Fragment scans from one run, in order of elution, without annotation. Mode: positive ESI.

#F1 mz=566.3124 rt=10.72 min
| m/z | rel. int. |
|---|---|
| 262.2537 | 100 |
| 516.4789 | 27 |
| 263.2559 | 26 |
| 162.0756 | 25 |
| 261.0391 | 17 |
| 517.4789 | 13 |
| 144.0670 | 12 |
| 534.4844 | 9 |
| 127.0355 | 8 |
| 296.2556 | 8 |
| 98.9868 | 7 |
| 126.0519 | 7 |
| 115.0405 | 5 |
| 81.0357 | 5 |
| 106.0678 | 5 |
| 499.4680 | 5 |
| 498.4638 | 5 |
| 487.4920 | 5 |
| 98.0627 | 5 |
| 274.2541 | 5 |
| 350.3148 | 4 |
| 106.0433 | 4 |
| 82.0321 | 4 |
| 133.1006 | 4 |
| 245.2277 | 4 |
| 96.0828 | 4 |
| 262.0364 | 4 |
| 94.0648 | 4 |
| 246.2287 | 4 |
| 203.0602 | 4 |
| 272.2522 | 4 |
| 115.9602 | 4 |
| 164.0820 | 4 |
| 260.2090 | 4 |
| 247.2342 | 3 |
| 279.2523 | 3 |

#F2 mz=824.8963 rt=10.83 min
| m/z | rel. int. |
|---|---|
| 552.4982 | 100 |
| 553.4971 | 51 |
| 138.0531 | 45 |
| 204.0871 | 37 |
| 186.0735 | 25 |
| 298.2777 | 19 |
| 205.0844 | 18 |
| 280.2661 | 17 |
| 640.1522 | 16 |
| 168.0635 | 16 |
| 168.0939 | 14 |
| 145.0572 | 11 |
| 261.0374 | 11 |
| 109.0309 | 10 |
| 644.0198 | 10 |
| 366.1357 | 10 |
| 281.2604 | 9 |
| 126.0556 | 9 |
| 163.1536 | 9 |
| 498.9728 | 9 |
| 187.0567 | 8 |
| 774.1054 | 8 |
| 458.9092 | 8 |
| 299.2775 | 8 |
| 156.9457 | 7 |
| 231.1442 | 7 |
| 554.4968 | 7 |
| 287.2887 | 7 |
| 409.2271 | 7 |
| 535.4731 | 7 |
| 556.5724 | 7 |
| 266.2348 | 7 |
| 681.8196 | 7 |
| 324.3019 | 7 |
| 252.2648 | 7 |
| 644.2990 | 6 |

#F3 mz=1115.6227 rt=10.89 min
| m/z | rel. int. |
|---|---|
| 518.4960 | 100 |
| 598.1352 | 29 |
| 519.4916 | 26 |
| 261.0381 | 25 |
| 262.2546 | 21 |
| 98.9839 | 17 |
| 520.4959 | 16 |
| 599.1371 | 16 |
| 1115.6310 | 14 |
| 500.4867 | 14 |
| 162.0768 | 14 |
| 263.2649 | 11 |
| 280.2569 | 11 |
| 936.5499 | 11 |
| 853.9518 | 11 |
| 138.0589 | 10 |
| 446.4342 | 10 |
| 542.1333 | 10 |
| 164.9210 | 10 |
| 841.7646 | 10 |
| 600.1490 | 10 |
| 501.4966 | 9 |
| 781.4197 | 9 |
| 96.0426 | 9 |
| 426.3321 | 9 |
| 760.4028 | 9 |
| 613.6536 | 9 |
| 684.7096 | 9 |
| 233.0891 | 8 |
| 498.8131 | 8 |
| 760.5146 | 8 |
| 945.0679 | 8 |
| 188.0262 | 8 |
| 434.9806 | 8 |
| 190.0382 | 8 |
| 365.1218 | 8 |

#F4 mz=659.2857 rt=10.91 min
| m/z | rel. int. |
|---|---|
| 659.2845 | 100 |
| 583.2288 | 6 |
| 473.1467 | 6 |
| 582.2853 | 6 |
| 639.3188 | 6 |
| 370.7886 | 6 |
| 398.3835 | 5 |
| 507.1563 | 5 |
| 642.2366 | 5 |
| 617.4569 | 5 |
| 628.4293 | 5 |
| 262.8875 | 5 |
| 337.9051 | 5 |
| 132.9806 | 4 |
| 161.0196 | 4 |
| 275.3040 | 4 |
| 391.1618 | 4 |
| 415.0397 | 4 |
| 472.8570 | 4 |
| 181.0255 | 4 |
| 261.0338 | 4 |
| 498.0095 | 4 |
| 582.2377 | 4 |

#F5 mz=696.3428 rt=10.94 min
| m/z | rel. int. |
|---|---|
| 659.2852 | 100 |
| 581.2422 | 58 |
| 637.3038 | 53 |
| 582.2452 | 23 |
| 638.3047 | 21 |
| 525.1783 | 18 |
| 393.0854 | 11 |
| 337.0230 | 9 |
| 639.3102 | 6 |
| 526.1870 | 5 |
| 469.1133 | 4 |
| 583.2486 | 4 |

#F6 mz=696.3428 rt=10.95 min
| m/z | rel. int. |
|---|---|
| 659.2850 | 100 |
| 581.2403 | 55 |
| 637.3040 | 38 |
| 582.2436 | 17 |
| 638.3100 | 17 |
| 393.0841 | 12 |
| 525.1810 | 12 |
| 639.2991 | 9 |
| 526.1944 | 6 |
| 469.1261 | 4 |
| 659.3774 | 4 |
| 509.1374 | 4 |
| 394.0916 | 3 |
| 660.2890 | 3 |
| 677.2919 | 3 |
| 230.1447 | 3 |
| 583.2568 | 3 |

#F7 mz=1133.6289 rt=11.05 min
| m/z | rel. int. |
|---|---|
| 536.5015 | 100 |
| 518.4905 | 50 |
| 1133.6227 | 39 |
| 261.0364 | 29 |
| 537.5098 | 28 |
| 264.2704 | 25 |
| 598.1360 | 19 |
| 162.0765 | 18 |
| 599.1414 | 18 |
| 534.4842 | 12 |
| 265.2695 | 11 |
| 519.4894 | 10 |
| 247.2386 | 9 |
| 955.5613 | 8 |
| 956.5491 | 8 |
| 1115.6479 | 8 |
| 954.5483 | 7 |
| 338.0931 | 7 |
| 296.2507 | 7 |
| 437.0597 | 7 |
| 556.3312 | 7 |
| 437.0847 | 7 |
| 535.3535 | 6 |
| 778.5439 | 6 |
| 516.4725 | 6 |
| 344.0475 | 6 |
| 184.0287 | 6 |
| 517.4711 | 6 |
| 165.0052 | 6 |
| 262.0428 | 6 |
| 326.0803 | 6 |
| 501.4879 | 6 |
| 437.0729 | 5 |
| 488.4865 | 5 |
| 144.0688 | 5 |
| 224.1067 | 5 |

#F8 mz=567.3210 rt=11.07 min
| m/z | rel. int. |
|---|---|
| 264.2683 | 100 |
| 162.0749 | 32 |
| 265.2730 | 31 |
| 518.4889 | 31 |
| 261.0373 | 15 |
| 520.5063 | 15 |
| 163.0602 | 14 |
| 272.2707 | 13 |
| 262.2722 | 13 |
| 230.1417 | 13 |
| 98.9819 | 13 |
| 549.5054 | 12 |
| 264.2013 | 12 |
| 121.1013 | 11 |
| 306.2976 | 11 |
| 94.0710 | 11 |
| 98.0563 | 10 |
| 262.9391 | 10 |
| 297.2704 | 10 |
| 316.9288 | 10 |
| 97.0292 | 10 |
| 282.2861 | 10 |
| 312.3017 | 10 |
| 243.9840 | 9 |
| 501.4858 | 9 |
| 146.9470 | 9 |
| 266.2381 | 8 |
| 537.5017 | 8 |
| 250.8300 | 8 |
| 283.2789 | 8 |
| 284.2905 | 8 |
| 135.1147 | 8 |
| 267.0661 | 8 |
| 386.1679 | 8 |
| 114.0539 | 7 |
| 489.4870 | 7 |

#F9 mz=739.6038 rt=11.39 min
| m/z | rel. int. |
|---|---|
| 381.2970 | 100 |
| 383.3060 | 22 |
| 382.3000 | 15 |
| 370.8076 | 11 |
| 379.8948 | 10 |
| 241.8549 | 9 |
| 345.8755 | 9 |
| 137.1283 | 9 |
| 384.8053 | 9 |
| 626.6708 | 8 |
| 637.3027 | 8 |
| 405.0185 | 8 |
| 138.0542 | 8 |
| 305.8835 | 8 |
| 482.4212 | 8 |
| 314.9742 | 7 |
| 187.0051 | 7 |
| 380.2902 | 7 |
| 679.6096 | 7 |
| 239.1076 | 6 |
| 419.0758 | 6 |
| 735.5303 | 6 |
| 162.9149 | 6 |
| 341.3018 | 5 |
| 622.0179 | 5 |
| 381.3792 | 4 |

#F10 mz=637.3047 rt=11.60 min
| m/z | rel. int. |
|---|---|
| 637.3036 | 100 |
| 393.0876 | 35 |
| 337.0244 | 19 |
| 147.1144 | 13 |
| 251.0568 | 10 |
| 260.9924 | 9 |
| 394.0919 | 8 |
| 371.1469 | 8 |
| 395.0885 | 8 |
| 213.1648 | 7 |
| 307.1299 | 7 |
| 189.1649 | 7 |
| 449.4010 | 7 |
| 581.2512 | 7 |
| 582.2621 | 6 |
| 161.1307 | 6 |
| 337.0796 | 6 |
| 203.0460 | 6 |
| 151.0170 | 6 |
| 278.0890 | 6 |
| 215.1434 | 6 |
| 459.0032 | 6 |
| 148.1184 | 6 |
| 315.0755 | 6 |
| 338.0337 | 6 |
| 391.9685 | 5 |
| 392.7601 | 5 |
| 206.0033 | 5 |
| 333.2575 | 5 |
| 353.1784 | 5 |
| 583.7354 | 5 |
| 142.0829 | 5 |
| 203.0715 | 5 |
| 217.9964 | 5 |
| 280.0121 | 5 |
| 419.2226 | 5 |

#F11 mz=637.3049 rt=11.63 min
| m/z | rel. int. |
|---|---|
| 637.3044 | 100 |
| 449.1480 | 30 |
| 581.2449 | 17 |
| 109.1036 | 11 |
| 450.1479 | 10 |
| 91.0523 | 9 |
| 161.1270 | 8 |
| 215.1389 | 8 |
| 147.1133 | 7 |
| 118.0702 | 7 |
| 351.1658 | 7 |
| 301.8526 | 6 |
| 582.2559 | 6 |
| 262.0404 | 6 |
| 318.7686 | 6 |
| 163.0115 | 6 |
| 283.1190 | 5 |
| 189.1616 | 5 |
| 184.8862 | 5 |
| 204.0806 | 5 |
| 241.1863 | 5 |
| 271.2087 | 5 |
| 251.0453 | 5 |
| 149.0102 | 5 |
| 164.9236 | 5 |
| 157.0229 | 5 |
| 584.2543 | 5 |
| 162.0749 | 4 |
| 305.2406 | 4 |
| 622.0158 | 4 |
| 346.8118 | 4 |
| 214.9480 | 4 |
| 215.0792 | 4 |
| 175.0130 | 4 |
| 393.0873 | 4 |
| 445.1286 | 4 |

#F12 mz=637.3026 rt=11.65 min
| m/z | rel. int. |
|---|---|
| 637.3048 | 100 |
| 449.1462 | 36 |
| 581.2442 | 16 |
| 147.1188 | 16 |
| 393.0841 | 11 |
| 231.0947 | 10 |
| 148.9470 | 9 |
| 215.1415 | 8 |
| 271.2028 | 8 |
| 285.8263 | 8 |
| 410.7206 | 8 |
| 450.1519 | 7 |
| 272.2065 | 7 |
| 239.0394 | 6 |
| 299.1411 | 6 |
| 586.6354 | 6 |
| 186.0844 | 6 |
| 491.3361 | 5 |
| 314.9248 | 5 |
| 403.8469 | 5 |
| 185.1375 | 5 |
| 321.1514 | 5 |
| 470.0247 | 5 |
| 227.0422 | 5 |
| 582.2458 | 5 |
| 147.0868 | 5 |
| 191.0179 | 5 |
| 287.1317 | 5 |
| 151.0120 | 4 |
| 159.0726 | 4 |
| 208.8697 | 4 |
| 269.1365 | 4 |
| 584.2540 | 4 |
| 486.9649 | 4 |
| 243.1678 | 4 |
| 154.9889 | 4 |

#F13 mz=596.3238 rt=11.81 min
| m/z | rel. int. |
|---|---|
| 138.0549 | 100 |
| 552.4958 | 71 |
| 553.4995 | 41 |
| 204.0875 | 37 |
| 186.0759 | 33 |
| 168.0646 | 30 |
| 98.0621 | 27 |
| 411.3809 | 27 |
| 139.0592 | 21 |
| 144.0671 | 21 |
| 262.2503 | 17 |
| 412.3751 | 15 |
| 534.4834 | 14 |
| 459.3393 | 14 |
| 163.0596 | 14 |
| 126.0548 | 13 |
| 140.0730 | 13 |
| 298.2700 | 13 |
| 329.2908 | 13 |
| 554.5048 | 13 |
| 552.4100 | 13 |
| 127.0341 | 12 |
| 139.1145 | 12 |
| 261.0475 | 12 |
| 127.0598 | 12 |
| 272.9664 | 12 |
| 251.2362 | 11 |
| 258.0163 | 11 |
| 266.1730 | 11 |
| 114.0534 | 11 |
| 145.0491 | 11 |
| 314.2617 | 11 |
| 109.0246 | 11 |
| 202.0157 | 10 |
| 161.1028 | 10 |
| 187.0796 | 10 |

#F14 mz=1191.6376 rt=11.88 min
| m/z | rel. int. |
|---|---|
| 552.4966 | 100 |
| 553.5024 | 42 |
| 204.0846 | 22 |
| 138.0546 | 20 |
| 168.0630 | 19 |
| 555.4942 | 15 |
| 126.0589 | 14 |
| 556.9176 | 12 |
| 186.0777 | 11 |
| 988.5652 | 11 |
| 221.0424 | 10 |
| 187.0894 | 10 |
| 496.8874 | 10 |
| 314.2583 | 9 |
| 551.5018 | 9 |
| 554.5038 | 9 |
| 1062.2461 | 9 |
| 261.0377 | 9 |
| 298.2719 | 8 |
| 552.8101 | 8 |
| 205.0866 | 8 |
| 396.8687 | 8 |
| 207.7878 | 8 |
| 552.8868 | 6 |
| 280.2607 | 6 |
| 534.4905 | 5 |

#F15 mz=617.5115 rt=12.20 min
| m/z | rel. int. |
|---|---|
| 540.0051 | 100 |
| 477.9855 | 68 |
| 393.9749 | 35 |
| 475.9862 | 33 |
| 558.0142 | 30 |
| 245.9411 | 23 |
| 455.9869 | 22 |
| 415.9706 | 18 |
| 138.1406 | 18 |
| 212.9179 | 17 |
| 310.0076 | 16 |
| 272.9993 | 15 |
| 557.8139 | 14 |
| 125.9884 | 14 |
| 331.9579 | 14 |
| 289.9977 | 13 |
| 183.9666 | 12 |
| 309.9485 | 12 |
| 457.9799 | 12 |
| 248.9816 | 12 |
| 413.9817 | 12 |
| 476.1396 | 12 |
| 361.3198 | 12 |
| 168.0122 | 12 |
| 269.9387 | 12 |
| 333.9481 | 12 |
| 281.9583 | 11 |
| 615.6198 | 11 |
| 191.9561 | 11 |
| 271.2137 | 11 |
| 147.1205 | 11 |
| 357.1443 | 10 |
| 122.0043 | 10 |
| 287.9527 | 10 |
| 311.9536 | 10 |
| 337.2713 | 10 |

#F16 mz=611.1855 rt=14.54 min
| m/z | rel. int. |
|---|---|
| 355.0708 | 100 |
| 285.0094 | 38 |
| 356.0678 | 33 |
| 221.0862 | 31 |
| 281.0515 | 26 |
| 299.0703 | 23 |
| 266.9982 | 22 |
| 357.0676 | 21 |
| 239.0975 | 20 |
| 609.3535 | 19 |
| 402.9611 | 18 |
| 418.9930 | 17 |
| 191.0426 | 17 |
| 222.0875 | 17 |
| 225.0441 | 17 |
| 167.0562 | 13 |
| 269.0011 | 13 |
| 241.0968 | 13 |
| 336.1964 | 13 |
| 282.0572 | 12 |
| 326.9662 | 11 |
| 149.0482 | 11 |
| 400.9935 | 11 |
| 415.1042 | 11 |
| 133.0132 | 10 |
| 304.0188 | 10 |
| 404.0625 | 10 |
| 371.0894 | 10 |
| 323.6682 | 10 |
| 384.9572 | 10 |
| 149.0732 | 9 |
| 147.0647 | 9 |
| 240.0994 | 9 |
| 281.0809 | 9 |
| 306.0955 | 9 |
| 344.9675 | 9 |

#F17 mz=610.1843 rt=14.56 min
| m/z | rel. int. |
|---|---|
| 355.0713 | 100 |
| 299.0619 | 59 |
| 149.0426 | 54 |
| 356.0712 | 47 |
| 239.0984 | 41 |
| 221.0853 | 34 |
| 285.0095 | 34 |
| 147.0667 | 26 |
| 225.0439 | 25 |
| 418.9945 | 23 |
| 266.9999 | 23 |
| 281.0498 | 22 |
| 357.0679 | 21 |
| 167.0581 | 17 |
| 282.0501 | 17 |
| 150.0472 | 17 |
| 416.0439 | 16 |
| 415.0367 | 16 |
| 286.0183 | 16 |
| 400.9799 | 15 |
| 269.0051 | 14 |
| 240.0931 | 14 |
| 371.0963 | 14 |
| 267.9980 | 13 |
| 355.2644 | 13 |
| 344.9786 | 13 |
| 365.0981 | 13 |
| 222.0858 | 12 |
| 420.0011 | 12 |
| 268.9810 | 11 |
| 301.0588 | 11 |
| 287.0153 | 10 |
| 148.0776 | 10 |
| 365.1247 | 9 |
| 401.9818 | 9 |
| 300.0726 | 9 |

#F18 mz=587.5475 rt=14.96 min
| m/z | rel. int. |
|---|---|
| 587.5520 | 100 |
| 475.9969 | 14 |
| 101.0759 | 11 |
| 154.9667 | 10 |
| 165.0334 | 10 |
| 170.0261 | 9 |
| 340.8869 | 9 |
| 189.0117 | 8 |
| 266.0273 | 8 |
| 383.0484 | 8 |
| 124.0932 | 8 |
| 184.8930 | 8 |
| 309.3501 | 8 |
| 352.8700 | 8 |
| 449.0807 | 8 |
| 162.0482 | 8 |
| 296.9055 | 8 |
| 405.9516 | 8 |
| 586.0388 | 7 |
| 203.0544 | 7 |
| 338.9110 | 7 |
| 164.9217 | 7 |
| 165.0922 | 7 |
| 407.0019 | 7 |
| 365.1145 | 7 |
| 423.1440 | 7 |
| 485.9434 | 7 |
| 527.1002 | 7 |

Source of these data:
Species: Solanum tuberosum
Acquired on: maXis Impact
Run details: treatment: Baked; method: C18 reversed-phase, positive polarity, maXis Impact; material: potato tuber; flesh color: White; strain: Atlantic
Study: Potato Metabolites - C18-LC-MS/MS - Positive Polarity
